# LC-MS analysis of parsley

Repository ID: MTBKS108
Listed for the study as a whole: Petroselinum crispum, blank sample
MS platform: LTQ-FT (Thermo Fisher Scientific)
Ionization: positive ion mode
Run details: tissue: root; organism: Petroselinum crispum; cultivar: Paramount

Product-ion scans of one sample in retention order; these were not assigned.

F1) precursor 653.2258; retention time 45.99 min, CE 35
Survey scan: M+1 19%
(271.0742 360) | (272.0791 277) | (294.9707 115) | (313.0021 351)
(315.2505 653) | (323.2994 166) | (325.3260 375) | (341.2253 278)
(419.4341 175) | (437.1223 111) | (449.2009 130) | (467.3054 227)
(491.3626 181) | (511.5110 129) | (519.3132 270) | (521.2987 339)
(588.4537 123) | (606.8414 126) | (617.2134 607) | (634.4297 395)
(635.3646 1000) | (644.3220 119)

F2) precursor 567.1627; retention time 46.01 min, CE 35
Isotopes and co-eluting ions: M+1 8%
(271.0787 854) | (272.0972 1000) | (273.1022 123) | (404.2758 64)
(433.2037 262) | (434.1470 684) | (435.1304 149)

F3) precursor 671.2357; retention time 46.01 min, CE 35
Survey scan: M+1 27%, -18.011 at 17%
(295.1324 138) | (395.1754 108) | (399.3293 156) | (448.2579 149)
(501.5215 139) | (510.3546 149) | (549.3123 108) | (569.6209 149)
(575.3368 108) | (598.7038 496) | (605.9208 150) | (607.5228 1000)
(608.1276 140) | (611.6657 261) | (618.0861 316) | (624.4648 260)
(628.1727 110) | (635.9087 256) | (639.8906 262) | (653.1060 540)
(654.3264 708) | (662.6745 160)

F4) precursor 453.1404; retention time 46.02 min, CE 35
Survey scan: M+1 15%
(199.1408 66) | (205.2500 98) | (206.9593 42) | (324.0967 59)
(367.2559 104) | (371.0653 65) | (372.1409 161) | (379.3293 202)
(388.4494 76) | (390.3504 93) | (399.1347 48) | (407.7065 243)
(409.2198 425) | (412.1530 59) | (435.2268 1000) | (439.3257 76)
(444.3147 98) | (445.2067 64)

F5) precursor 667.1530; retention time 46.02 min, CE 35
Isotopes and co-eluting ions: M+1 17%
(287.0974 1000) | (535.1013 753)

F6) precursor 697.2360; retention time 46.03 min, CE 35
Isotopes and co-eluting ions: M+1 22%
(271.2327 95) | (303.1461 115) | (317.2051 155) | (321.1900 249)
(403.2955 179) | (479.1058 98) | (517.4772 177) | (521.4935 183)
(535.2095 207) | (536.1604 95) | (564.0018 146) | (565.3558 366)
(599.2130 90) | (605.2134 95) | (611.4209 95) | (649.3030 90)
(651.3251 210) | (653.5117 131) | (661.4852 115) | (671.6288 108)
(678.8286 205) | (679.4503 1000)

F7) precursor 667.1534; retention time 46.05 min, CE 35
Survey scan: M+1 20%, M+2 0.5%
(287.0810 1000) | (535.0909 789)

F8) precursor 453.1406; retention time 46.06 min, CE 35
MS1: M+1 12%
(231.2163 96) | (252.2740 104) | (257.1562 89) | (303.2606 112)
(329.3729 112) | (336.4137 96) | (361.0740 73) | (363.1602 177)
(367.3224 81) | (371.4217 120) | (377.0738 149) | (380.3198 126)
(387.9563 89) | (388.8239 362) | (391.0034 150) | (409.3200 305)
(412.0579 65) | (415.3281 214) | (420.9710 227) | (435.1524 1000)
(443.2010 320) | (444.0946 509)

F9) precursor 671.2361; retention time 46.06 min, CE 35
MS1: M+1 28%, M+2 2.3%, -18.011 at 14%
(251.0589 276) | (276.2983 197) | (307.0656 261) | (314.1810 277)
(323.3547 340) | (324.3409 228) | (334.2751 197) | (361.3507 198)
(409.2964 260) | (469.1650 213) | (488.4053 421) | (491.4665 366)
(505.1459 197) | (532.9625 339) | (607.3604 817) | (610.0995 198)
(611.0383 213) | (618.5757 316) | (631.0803 229) | (644.3291 214)
(653.4712 1000) | (663.3026 616)

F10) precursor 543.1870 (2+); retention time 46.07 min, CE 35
(311.1711 65) | (413.2479 33) | (451.1747 46) | (453.3204 23)
(460.2028 142) | (469.0223 321) | (469.7200 28) | (478.0703 296)
(487.4172 31) | (496.2061 32) | (499.3542 23) | (505.2004 55)
(509.2926 28) | (518.1360 64) | (524.6061 105) | (525.3069 190)
(526.6602 35) | (527.3178 63) | (534.1447 1000) | (534.8561 25)
(775.1989 94) | (915.0958 72)

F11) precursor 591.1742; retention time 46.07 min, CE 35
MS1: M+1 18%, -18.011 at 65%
(271.2817 75) | (277.3102 62) | (324.1031 96) | (335.0332 71)
(381.3487 62) | (409.3710 74) | (411.2190 106) | (441.4556 83)
(443.4866 116) | (461.5386 241) | (487.8111 132) | (514.3395 95)
(525.8439 86) | (526.8841 89) | (531.3337 146) | (547.5040 70)
(555.2662 155) | (563.7336 89) | (572.6103 217) | (573.3575 1000)
(575.1702 99) | (581.9229 293)

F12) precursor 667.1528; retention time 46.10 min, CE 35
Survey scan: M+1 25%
(287.1025 1000) | (535.1432 852)

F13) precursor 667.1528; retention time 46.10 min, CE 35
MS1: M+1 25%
(287.1072 1000) | (288.1913 174) | (535.1179 787) | (536.1104 262)

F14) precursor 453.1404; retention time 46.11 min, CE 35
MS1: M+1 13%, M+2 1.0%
(131.1160 129) | (184.9579 119) | (232.8331 148) | (238.7912 100)
(290.2864 119) | (311.3034 90) | (346.2818 167) | (348.9728 74)
(353.3347 157) | (372.3878 119) | (383.2747 91) | (393.3096 186)
(396.4624 100) | (399.1273 71) | (407.4149 138) | (409.4279 795)
(412.3658 224) | (415.1997 522) | (417.2611 129) | (435.1672 1000)
(436.4818 110) | (444.0266 954)

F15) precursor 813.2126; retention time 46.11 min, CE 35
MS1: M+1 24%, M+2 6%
(271.1345 503) | (301.1324 124) | (359.3178 91) | (363.0545 76)
(378.2802 66) | (457.1315 96) | (519.2269 941) | (549.1447 250)
(614.6097 66) | (615.4106 71) | (627.1801 205) | (651.3158 1000)
(664.2469 66) | (681.2278 550) | (689.4518 56) | (723.1061 71)
(752.0206 111) | (768.5656 56) | (769.3220 85) | (781.5744 276)
(794.6354 66) | (795.2963 276)

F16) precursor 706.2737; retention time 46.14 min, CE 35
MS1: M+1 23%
(279.1973 146) | (399.1588 215) | (410.7751 298) | (443.4796 254)
(457.4465 214) | (471.3618 326) | (483.4540 466) | (522.6921 213)
(529.2817 326) | (577.0195 160) | (588.4865 146) | (619.4385 378)
(624.4648 311) | (625.7736 160) | (629.9002 346) | (641.0111 132)
(644.1736 132) | (658.4531 132) | (675.7913 406) | (687.3854 1000)
(688.0654 214) | (696.6331 495)

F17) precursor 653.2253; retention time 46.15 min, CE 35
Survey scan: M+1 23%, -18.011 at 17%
(271.0678 279) | (271.9969 275) | (273.0528 91) | (291.3051 92)
(295.0935 163) | (313.1190 797) | (315.1650 486) | (323.0320 254)
(325.2263 266) | (341.1945 214) | (365.2947 97) | (383.1680 126)
(449.1349 91) | (467.3130 187) | (520.2361 180) | (521.2146 109)
(587.2094 123) | (617.3457 708) | (623.2996 118) | (634.6128 184)
(635.2443 1000) | (643.4397 117)

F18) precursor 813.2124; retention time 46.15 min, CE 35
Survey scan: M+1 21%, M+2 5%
(266.1870 37) | (271.2019 266) | (374.7456 41) | (389.0628 68)
(403.3173 73) | (499.3300 95) | (519.1549 1000) | (549.1447 90)
(604.9009 73) | (609.5419 68) | (615.3812 41) | (651.3387 682)
(665.3243 105) | (681.1729 360) | (683.2115 67) | (727.1768 104)
(727.7986 67) | (741.4326 56) | (769.2363 41) | (772.0170 117)
(793.9612 62) | (795.4956 87)

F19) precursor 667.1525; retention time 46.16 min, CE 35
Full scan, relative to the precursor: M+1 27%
(287.1280 1000) | (288.1257 184) | (535.1042 846) | (536.1215 209)

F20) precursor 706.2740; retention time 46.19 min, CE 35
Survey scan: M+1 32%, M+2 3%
(393.2036 222) | (401.9071 306) | (443.4166 284) | (494.1871 243)
(531.5285 201) | (537.2987 322) | (542.2854 263) | (543.3849 613)
(546.4202 201) | (570.3177 576) | (574.4286 996) | (616.6664 372)
(624.5214 1000) | (628.6176 222) | (630.8898 285) | (646.2583 222)
(661.4200 390) | (670.4842 222) | (675.0078 243) | (677.2996 410)
(687.4493 1000) | (688.1989 525)

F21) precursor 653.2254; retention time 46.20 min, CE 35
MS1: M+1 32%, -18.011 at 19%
(253.0822 66) | (271.1741 213) | (272.1654 251) | (291.1270 123)
(295.0867 203) | (311.0731 71) | (313.1897 660) | (315.0883 143)
(323.2130 325) | (325.2544 335) | (341.2546 254) | (353.2497 76)
(383.1893 204) | (449.2515 225) | (467.2177 204) | (485.2980 82)
(519.2056 99) | (520.1877 284) | (521.2408 101) | (599.0452 70)
(617.1622 882) | (635.1873 1000)

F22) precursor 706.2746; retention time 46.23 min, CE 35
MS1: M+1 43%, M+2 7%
(261.0948 181) | (298.9953 155) | (306.9214 233) | (333.2072 194)
(367.3917 168) | (434.2427 181) | (457.3466 300) | (458.5118 155)
(522.5391 221) | (547.6746 155) | (588.5085 195) | (635.1375 208)
(640.9933 170) | (651.2176 234) | (661.3950 208) | (662.5103 300)
(669.2079 154) | (672.3320 234) | (681.5260 234) | (687.8662 1000)
(688.6198 296) | (693.9333 604)

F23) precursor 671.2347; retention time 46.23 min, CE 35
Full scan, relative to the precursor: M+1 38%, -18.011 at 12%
(217.8538 78) | (311.3670 111) | (407.3633 151) | (441.3644 78)
(495.3835 132) | (511.2631 78) | (543.3014 268) | (553.0580 78)
(560.8347 121) | (583.0261 78) | (587.6410 128) | (598.7346 105)
(608.4224 105) | (615.5254 71) | (622.0958 105) | (629.3712 1000)
(634.3148 118) | (635.6043 172) | (637.2505 268) | (641.6473 98)
(654.2997 322) | (655.2759 441)

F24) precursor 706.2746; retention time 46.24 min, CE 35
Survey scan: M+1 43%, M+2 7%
(213.0451 429) | (346.2815 357) | (372.8572 284) | (378.1437 406)
(395.1442 455) | (516.0759 589) | (525.6928 403) | (526.8159 289)
(539.3268 333) | (545.5303 685) | (557.0115 284) | (567.3553 354)
(621.3888 623) | (625.7847 308) | (632.3303 460) | (633.9256 627)
(640.6359 382) | (654.0150 750) | (663.1539 428) | (673.0069 1000)
(689.1666 357) | (698.0768 541)

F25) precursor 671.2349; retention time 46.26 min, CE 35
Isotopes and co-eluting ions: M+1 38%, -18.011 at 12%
(363.3584 112) | (366.1902 95) | (452.2476 112) | (482.8365 421)
(489.2451 232) | (509.2200 271) | (511.3288 113) | (512.9800 113)
(525.1957 77) | (543.3626 667) | (544.3168 96) | (549.4383 86)
(587.2409 323) | (608.6027 426) | (619.4507 112) | (629.3239 1000)
(637.4083 273) | (645.2756 121) | (655.1916 952) | (656.1503 95)

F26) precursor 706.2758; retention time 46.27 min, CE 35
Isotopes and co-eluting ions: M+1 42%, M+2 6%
(235.1116 95) | (347.3450 161) | (459.1880 89) | (493.1469 52)
(494.7271 82) | (496.2612 162) | (508.5106 156) | (517.3713 64)
(544.3127 58) | (549.5650 82) | (551.4284 137) | (575.2203 70)
(577.3528 70) | (599.4129 71) | (613.5586 124) | (632.9548 100)
(641.8643 119) | (642.5056 65) | (645.4669 87) | (648.1942 313)
(688.4464 165) | (689.1821 1000)

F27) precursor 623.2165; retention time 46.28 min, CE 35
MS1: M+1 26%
(253.2476 74) | (275.1784 74) | (277.1607 128) | (283.0674 114)
(295.0681 78) | (297.2205 134) | (309.2556 287) | (311.2164 155)
(313.1875 175) | (321.1920 123) | (323.2332 96) | (335.2651 107)
(377.3613 83) | (389.2385 55) | (401.2235 316) | (419.2516 324)
(437.2931 243) | (443.2286 112) | (455.3298 149) | (461.3362 77)
(587.1987 324) | (605.2315 1000)

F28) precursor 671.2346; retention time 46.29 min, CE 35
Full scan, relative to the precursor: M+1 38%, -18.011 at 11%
(203.0632 228) | (289.0001 229) | (290.2513 428) | (313.0844 199)
(323.1998 1000) | (377.4280 227) | (475.3071 352) | (485.3429 199)
(505.4371 270) | (513.2913 184) | (523.9171 228) | (585.0728 184)
(586.6357 228) | (615.3083 213) | (617.2197 411) | (623.2026 805)
(625.3475 228) | (635.3647 932) | (640.7179 257) | (641.5241 184)
(653.2248 764) | (662.2712 258)

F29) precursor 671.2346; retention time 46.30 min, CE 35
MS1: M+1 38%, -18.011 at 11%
(211.0390 45) | (232.2571 57) | (313.2303 41) | (343.1319 49)
(363.0297 41) | (368.0997 79) | (375.3331 42) | (378.9783 102)
(481.3221 65) | (533.1771 53) | (543.3734 124) | (555.6420 73)
(559.2178 49) | (587.6952 41) | (599.2188 41) | (601.6169 41)
(611.2895 53) | (629.3810 1000) | (645.8556 33) | (655.3370 399)

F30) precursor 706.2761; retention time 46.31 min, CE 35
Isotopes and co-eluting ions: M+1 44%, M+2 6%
(222.8990 128) | (325.2523 222) | (339.3547 101) | (437.7188 316)
(471.2935 141) | (527.1040 168) | (531.3727 128) | (560.7350 266)
(570.0286 155) | (575.2490 322) | (577.2040 193) | (632.8444 262)
(658.7524 141) | (663.1830 779) | (677.4620 168) | (688.4306 483)
(689.3283 1000) | (691.4709 235)

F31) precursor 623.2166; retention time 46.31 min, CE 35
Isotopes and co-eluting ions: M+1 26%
(253.1528 55) | (277.1029 59) | (283.1075 64) | (295.0684 102)
(297.2488 166) | (309.2377 265) | (311.2843 216) | (313.1410 173)
(321.1554 112) | (323.1265 67) | (335.2807 85) | (347.2000 55)
(373.3212 60) | (377.1580 89) | (401.2429 265) | (419.2778 401)
(437.1904 318) | (443.2977 89) | (455.3068 145) | (461.1929 148)
(587.2789 347) | (605.1958 1000)

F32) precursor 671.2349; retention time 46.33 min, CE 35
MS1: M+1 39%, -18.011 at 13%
(229.2606 389) | (287.3568 687) | (311.0085 1000) | (313.3126 569)
(323.3866 440) | (380.3676 265) | (443.1046 265) | (503.1268 264)
(509.3574 904) | (509.9662 314) | (532.5906 490) | (538.1380 264)
(549.3177 738) | (585.1271 314) | (590.2328 340) | (597.0725 779)
(609.3800 687) | (617.1596 290) | (635.0517 335) | (653.5760 415)

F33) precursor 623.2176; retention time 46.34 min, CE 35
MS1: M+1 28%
(229.1682 63) | (253.1585 64) | (277.0474 73) | (283.1571 103)
(295.1497 121) | (297.2361 145) | (309.1064 302) | (311.1974 174)
(313.0617 133) | (321.2493 188) | (323.1849 70) | (335.1945 77)
(359.2415 63) | (401.2369 222) | (419.2927 361) | (437.2671 241)
(455.2482 154) | (459.2290 82) | (461.0659 144) | (569.1551 63)
(587.3010 318) | (605.1827 1000)

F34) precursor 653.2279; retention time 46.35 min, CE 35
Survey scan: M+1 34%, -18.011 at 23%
(295.1616 162) | (313.0940 733) | (314.1779 266) | (323.2526 169)
(324.2661 176) | (325.2224 269) | (326.2677 249) | (341.0986 187)
(342.1174 151) | (365.2648 107) | (383.3212 153) | (384.2044 102)
(432.2090 85) | (449.2294 201) | (450.3201 168) | (467.2465 171)
(468.3110 152) | (617.3390 674) | (618.3529 697) | (635.2903 509)
(636.2837 1000) | (638.8329 80)

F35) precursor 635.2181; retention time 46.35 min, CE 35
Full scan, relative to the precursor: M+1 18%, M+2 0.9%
(231.1291 30) | (259.1767 26) | (263.1552 76) | (291.2369 193)
(313.1876 27) | (321.2278 29) | (323.1755 1000) | (473.2281 73)
(617.3181 66)

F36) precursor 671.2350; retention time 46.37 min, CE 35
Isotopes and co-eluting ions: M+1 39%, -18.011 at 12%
(257.1783 258) | (295.2004 155) | (296.9570 83) | (313.0233 185)
(315.1017 76) | (323.0981 328) | (341.0398 149) | (358.9835 102)
(400.1501 84) | (421.1851 90) | (425.2568 96) | (533.0744 96)
(539.4560 76) | (549.5148 303) | (591.4344 123) | (605.3190 90)
(631.8971 147) | (635.7391 237) | (652.2798 216) | (653.0829 1000)
(653.8231 147) | (662.4152 103)

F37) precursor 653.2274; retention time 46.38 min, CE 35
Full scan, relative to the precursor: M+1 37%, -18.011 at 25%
(253.1399 141) | (295.0839 185) | (313.1224 669) | (314.1062 331)
(323.1572 264) | (324.1339 141) | (325.2892 437) | (326.2599 149)
(341.2570 274) | (342.2405 121) | (353.1733 195) | (383.1866 232)
(449.3058 316) | (450.2903 123) | (467.3983 115) | (468.2776 165)
(485.3446 121) | (600.1617 120) | (617.2180 785) | (618.2781 896)
(635.3618 1000) | (636.3179 796)

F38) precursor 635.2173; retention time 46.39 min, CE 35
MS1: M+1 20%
(231.1490 31) | (259.0551 35) | (263.1659 44) | (291.2108 229)
(313.0981 24) | (321.2509 23) | (323.1541 1000) | (473.2590 44)
(617.2595 55)

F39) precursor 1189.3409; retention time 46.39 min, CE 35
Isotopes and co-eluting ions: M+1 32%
(342.1331 999) | (828.7876 1000) | (910.5182 396) | (1012.2194 830)
(1138.5359 516)

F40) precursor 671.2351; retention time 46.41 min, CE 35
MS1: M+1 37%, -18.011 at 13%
(203.1297 98) | (257.1516 130) | (291.1116 207) | (294.9951 88)
(311.0795 191) | (313.1286 738) | (323.3015 808) | (341.1642 321)
(353.0436 86) | (419.2562 88) | (425.1407 58) | (461.1395 189)
(533.2043 76) | (549.3242 161) | (603.8934 65) | (605.2897 243)
(617.2881 249) | (622.3871 92) | (623.1839 928) | (635.2115 1000)
(652.6773 255) | (653.2839 863)

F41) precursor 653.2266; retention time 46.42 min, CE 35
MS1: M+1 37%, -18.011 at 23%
(253.2315 86) | (271.3222 89) | (291.2418 98) | (295.2547 141)
(313.0878 763) | (314.1441 321) | (323.3145 173) | (324.2694 131)
(325.2829 194) | (326.2279 148) | (341.1995 191) | (342.1296 174)
(383.0398 220) | (384.1504 103) | (449.3045 194) | (450.3160 198)
(467.2491 213) | (617.2158 352) | (618.2873 1000) | (622.7488 114)
(635.3292 568) | (636.2178 791)

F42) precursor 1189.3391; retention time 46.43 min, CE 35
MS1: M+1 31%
(1001.3079 533) | (1050.8564 1000) | (1071.1904 691) | (1156.0372 376)

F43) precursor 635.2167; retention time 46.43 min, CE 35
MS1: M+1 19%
(231.0170 21) | (263.1600 74) | (291.1884 271) | (311.1407 23)
(321.1276 22) | (323.1355 1000) | (473.0953 24) | (617.3746 81)

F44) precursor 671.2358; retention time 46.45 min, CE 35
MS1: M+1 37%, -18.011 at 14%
(287.0336 104) | (313.3748 289) | (341.0200 111) | (423.4233 96)
(451.4004 99) | (453.5204 136) | (462.5204 120) | (484.2873 120)
(495.3248 199) | (496.6553 122) | (509.1906 120) | (541.3704 283)
(549.3267 430) | (583.1159 96) | (599.0616 120) | (606.8412 130)
(626.2448 121) | (636.2455 275) | (640.3867 141) | (653.3696 1000)
(654.7853 241) | (662.1775 145)

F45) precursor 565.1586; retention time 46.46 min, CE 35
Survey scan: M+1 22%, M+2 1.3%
(271.1058 1000) | (272.1096 104) | (403.1941 46) | (433.0984 500)
(434.1375 74)

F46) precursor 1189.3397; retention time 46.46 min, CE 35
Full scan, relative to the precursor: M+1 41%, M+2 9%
(647.2822 916) | (734.5242 721) | (985.5968 1000) | (1093.7476 923)
(1095.3860 988) | (1137.3036 732) | (1170.3328 856)

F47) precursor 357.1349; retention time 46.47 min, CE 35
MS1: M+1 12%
(137.9408 48) | (255.0813 25) | (307.2782 52) | (309.1458 35)
(321.1478 655) | (327.2043 224) | (339.0097 1000)

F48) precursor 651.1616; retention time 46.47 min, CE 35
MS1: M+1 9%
(271.0982 1000) | (433.0875 279) | (489.2056 26) | (519.2396 234)
(565.1496 20)

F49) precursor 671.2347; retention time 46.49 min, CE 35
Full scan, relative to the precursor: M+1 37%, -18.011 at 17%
(310.0988 379) | (338.3661 339) | (403.4228 378) | (430.7510 456)
(524.4466 339) | (525.2453 433) | (529.4055 300) | (536.3774 493)
(542.4592 300) | (569.5392 493) | (591.0030 1000) | (609.4929 500)
(611.4041 753) | (627.9058 496) | (653.3466 424) | (654.4158 421)
(655.4601 649)

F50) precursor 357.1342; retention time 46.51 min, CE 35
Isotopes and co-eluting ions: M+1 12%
(138.0211 108) | (203.0611 25) | (307.2475 43) | (309.2219 56)
(310.9736 36) | (321.2257 910) | (327.2315 411) | (338.3797 241)
(339.2052 1000) | (347.8051 32)

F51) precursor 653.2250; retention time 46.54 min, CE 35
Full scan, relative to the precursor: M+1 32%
(271.0773 1000) | (272.1031 855) | (273.0697 353) | (313.1017 65)
(323.1200 29) | (325.2470 61) | (341.1243 23) | (433.0883 150)
(434.1120 300) | (435.2033 207) | (490.2516 30) | (491.2115 45)
(520.3069 44) | (566.9941 21) | (617.2251 69) | (635.3395 80)

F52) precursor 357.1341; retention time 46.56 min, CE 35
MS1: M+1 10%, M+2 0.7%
(138.0171 39) | (255.1312 33) | (307.2946 24) | (321.2233 585)
(327.2106 189) | (339.0088 1000)

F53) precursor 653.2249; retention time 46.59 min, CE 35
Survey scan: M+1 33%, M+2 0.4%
(271.0893 1000) | (272.0932 752) | (273.1494 605) | (433.1517 181)
(434.1401 211) | (435.2016 390) | (489.2476 21) | (490.0941 31)
(491.1899 71) | (521.2064 29) | (635.0344 54)

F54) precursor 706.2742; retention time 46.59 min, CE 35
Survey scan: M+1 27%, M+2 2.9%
(251.0930 196) | (276.1350 266) | (311.3198 390) | (348.9700 231)
(425.3610 232) | (434.9506 693) | (435.6573 249) | (495.3010 213)
(509.7872 249) | (521.2728 286) | (543.4526 425) | (544.5854 517)
(559.6469 345) | (625.1039 393) | (626.5529 393) | (639.4510 268)
(644.1287 533) | (661.6859 462) | (685.5541 393) | (687.4151 675)
(688.3475 1000) | (697.2898 199)

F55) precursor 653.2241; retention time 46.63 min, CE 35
(271.0727 1000) | (272.1575 753) | (273.1507 551) | (433.1255 180)
(434.0903 194) | (435.1136 419) | (490.1453 30) | (491.2329 68)
(521.1141 20) | (635.3253 29)

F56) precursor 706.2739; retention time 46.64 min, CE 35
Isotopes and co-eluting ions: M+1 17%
(271.3145 73) | (361.9910 106) | (378.9648 79) | (395.3511 100)
(434.8466 231) | (435.8905 80) | (465.3822 99) | (531.1526 86)
(544.3744 92) | (553.4660 126) | (574.2057 73) | (587.1840 79)
(619.1431 126) | (624.6476 86) | (644.2989 212) | (670.1907 79)
(674.9700 126) | (678.5123 140) | (682.7582 86) | (688.2145 1000)
(694.8016 234) | (697.9886 193)

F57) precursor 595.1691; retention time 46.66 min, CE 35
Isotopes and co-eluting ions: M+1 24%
(301.1339 1000) | (433.2750 38) | (463.1453 419)

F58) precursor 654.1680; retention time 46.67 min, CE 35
(271.0632 1000) | (272.1368 875) | (273.1055 616) | (274.1292 158)
(433.0919 125) | (434.0930 180) | (435.1346 401) | (436.2050 154)
(490.1708 23) | (491.2312 62) | (492.1365 29)

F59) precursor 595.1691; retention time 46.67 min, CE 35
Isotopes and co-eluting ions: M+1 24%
(287.1309 45) | (301.1224 811) | (302.1998 1000) | (434.1932 60)
(463.1145 231) | (464.1871 560) | (579.8111 21)

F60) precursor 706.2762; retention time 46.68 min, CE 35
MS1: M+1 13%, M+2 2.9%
(234.9125 245) | (362.0675 383) | (394.4570 385) | (418.2498 210)
(435.1534 251) | (443.3940 210) | (488.2166 773) | (523.5218 316)
(524.5341 192) | (537.0380 195) | (576.3433 228) | (618.4534 263)
(643.3347 369) | (644.3475 267) | (645.9695 263) | (649.0065 232)
(661.8408 506) | (664.5155 464) | (668.6784 232) | (669.9506 210)
(687.0286 281) | (688.2460 1000)

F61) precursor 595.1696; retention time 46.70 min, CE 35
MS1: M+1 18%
(301.0670 1000) | (433.2449 29) | (463.0513 423)

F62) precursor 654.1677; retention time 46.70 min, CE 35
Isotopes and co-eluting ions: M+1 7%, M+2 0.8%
(271.0930 1000) | (272.1041 958) | (273.0586 653) | (274.1009 147)
(433.1498 160) | (434.1316 233) | (435.0922 470) | (436.1788 170)
(490.1285 44) | (491.1688 80) | (492.2274 32)

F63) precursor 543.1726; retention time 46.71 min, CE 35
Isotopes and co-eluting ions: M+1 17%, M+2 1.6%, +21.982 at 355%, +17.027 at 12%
(293.3059 87) | (294.3324 111) | (295.2239 84) | (311.2321 203)
(381.0929 84) | (404.1275 61) | (413.1693 56) | (426.0300 83)
(431.2828 62) | (451.3574 91) | (460.2653 60) | (469.1891 627)
(478.1058 1000) | (504.7727 175) | (515.7095 54) | (516.4120 76)
(518.2750 121) | (524.5207 186) | (525.3447 602) | (527.3153 235)
(534.1664 590) | (534.8758 49)
